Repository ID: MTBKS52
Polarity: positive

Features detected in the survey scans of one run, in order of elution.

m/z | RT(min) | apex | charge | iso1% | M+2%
101.060 | 5.48 | 4.1e0 | - | - | -
494.136 | 5.51 | 6.4e1 | - | - | -
127.970 | 5.51 | 7.1e0 | - | - | -
745.208 | 5.51 | 4.3e1 | - | - | -
115.972 | 5.51 | 1.7e1 | - | - | -
117.961 | 5.51 | 1.2e1 | - | - | -
113.966 | 5.52 | 7.2e1 | - | - | -
114.073 | 5.52 | 9.1e0 | - | - | -
714.195 | 5.53 | 4.2e1 | - | - | -
131.958 | 5.53 | 6.2e0 | - | - | -
802.223 | 5.56 | 4.8e1 | - | - | -
221.046 | 5.57 | 6.1e0 | - | - | -
141.961 | 5.58 | 5.0e1 | - | - | -
156.963 | 5.58 | 1.2e1 | - | - | -
102.098 | 5.58 | 6.1e0 | - | - | -
128.955 | 5.59 | 7.9e1 | - | - | -
111.976 | 5.60 | 1.7e1 | - | - | -
100.505 | 5.60 | 1.4e1 | - | - | -
110.019 | 5.61 | 1.9e1 | - | - | -
145.934 | 5.62 | 1.5e1 | - | - | -
867.309 | 5.63 | 5.1e0 | - | - | -
111.021 | 5.64 | 6.2e1 | - | - | -
185.988 | 5.65 | 5.1e0 | - | - | -
493.129 | 5.66 | 2.7e1 | - | - | -
997.254 | 5.67 | 6.1e0 | - | - | -
117.965 | 5.67 | 9.4e0 | - | - | -
567.171 | 5.68 | 3.7e1 | - | - | -
112.520 | 5.69 | 6.1e0 | - | - | -
101.049 | 5.69 | 3.0e0 | - | - | -
741.204 | 5.70 | 5.7e1 | - | - | -
186.960 | 5.70 | 4.5e1 | - | - | -
177.058 | 5.70 | 8.1e0 | - | - | -
115.967 | 5.71 | 2.1e1 | - | - | -
131.929 | 5.72 | 5.1e0 | - | - | -
112.017 | 5.72 | 2.2e1 | - | - | -
100.009 | 5.72 | 4.1e0 | - | - | -
130.010 | 5.72 | 3.0e0 | - | - | -
579.142 | 5.73 | 5.7e1 | - | - | -
111.982 | 5.73 | 2.7e1 | - | - | -
115.963 | 5.73 | 1.6e1 | - | - | -
117.957 | 5.73 | 9.1e0 | - | - | -
143.967 | 5.74 | 1.3e1 | - | - | -
207.171 | 5.74 | 7.1e0 | - | - | -
771.209 | 5.75 | 9.1e1 | - | - | -
151.970 | 5.75 | 5.1e0 | - | - | -
114.975 | 5.77 | 1.5e1 | - | - | -
145.939 | 5.77 | 1.5e1 | - | - | -
100.506 | 5.77 | 1.2e1 | - | - | -
110.019 | 5.78 | 2.7e1 | - | - | -
140.995 | 5.78 | 7.1e0 | - | - | -
113.961 | 5.78 | 7.2e1 | - | - | -
126.962 | 5.78 | 9.1e0 | - | - | -
154.998 | 5.79 | 2.4e1 | - | - | -
172.001 | 5.79 | 1.8e1 | - | - | -
130.969 | 5.81 | 8.6e1 | - | - | -
112.954 | 5.81 | 1.2e1 | - | - | -
412.030 | 5.82 | 1.8e1 | - | - | -
143.948 | 5.83 | 1.0e1 | - | - | -
741.181 | 5.83 | 8.1e0 | - | - | -
114.985 | 5.84 | 5.1e0 | - | - | -
115.966 | 5.85 | 2.7e1 | - | - | -
100.508 | 5.88 | 1.7e1 | - | - | -
1030.315 | 5.90 | 1.1e1 | - | - | -
1031.302 | 5.91 | 1.2e1 | - | - | -
1146.870 | 5.91 | 6.1e0 | - | - | -
141.960 | 5.94 | 5.4e1 | - | - | -
1138.915 | 5.94 | 1.8e1 | - | - | -
1292.012 | 5.94 | 1.3e1 | - | - | -
1477.103 | 5.94 | 8.9e0 | - | - | -
1136.625 | 5.94 | 1.2e1 | - | - | -
1463.058 | 5.94 | 1.1e1 | - | - | -
1048.183 | 5.95 | 7.1e0 | - | - | -
112.956 | 5.96 | 1.4e1 | - | - | -
159.970 | 5.98 | 1.7e1 | - | - | -
100.504 | 5.98 | 1.6e1 | - | - | -
149.955 | 5.98 | 1.4e1 | - | - | -
113.018 | 5.98 | 8.1e0 | - | - | -
113.966 | 5.99 | 9.3e1 | - | - | -
236.942 | 6.00 | 8.1e0 | - | - | -
137.977 | 6.01 | 9.1e0 | - | - | -
149.963 | 6.02 | 1.0e1 | - | - | -
111.517 | 6.02 | 8.1e0 | - | - | -
241.891 | 6.04 | 1.2e1 | - | - | -
102.089 | 6.04 | 1.2e1 | - | - | -
1707.634 | 6.05 | 5.1e0 | - | - | -
102.036 | 6.05 | 4.1e0 | - | - | -
110.021 | 6.05 | 2.9e1 | - | - | -
169.979 | 6.05 | 2.2e1 | - | - | -
111.985 | 6.08 | 3.2e1 | - | - | -
140.977 | 6.08 | 6.0e0 | - | - | -
353.119 | 6.09 | 6.5e0 | - | - | -
110.523 | 6.09 | 5.1e0 | - | - | -
100.508 | 6.11 | 1.5e1 | - | - | -
1048.725 | 6.11 | 5.1e0 | - | - | -
213.904 | 6.11 | 4.1e0 | - | - | -
689.213 | 6.13 | 9.5e1 | 1 | 34 | -
143.956 | 6.14 | 1.3e1 | - | - | -
154.989 | 6.15 | 2.2e1 | - | - | -
241.887 | 6.15 | 1.5e1 | - | - | -
114.963 | 6.16 | 8.9e0 | - | - | -
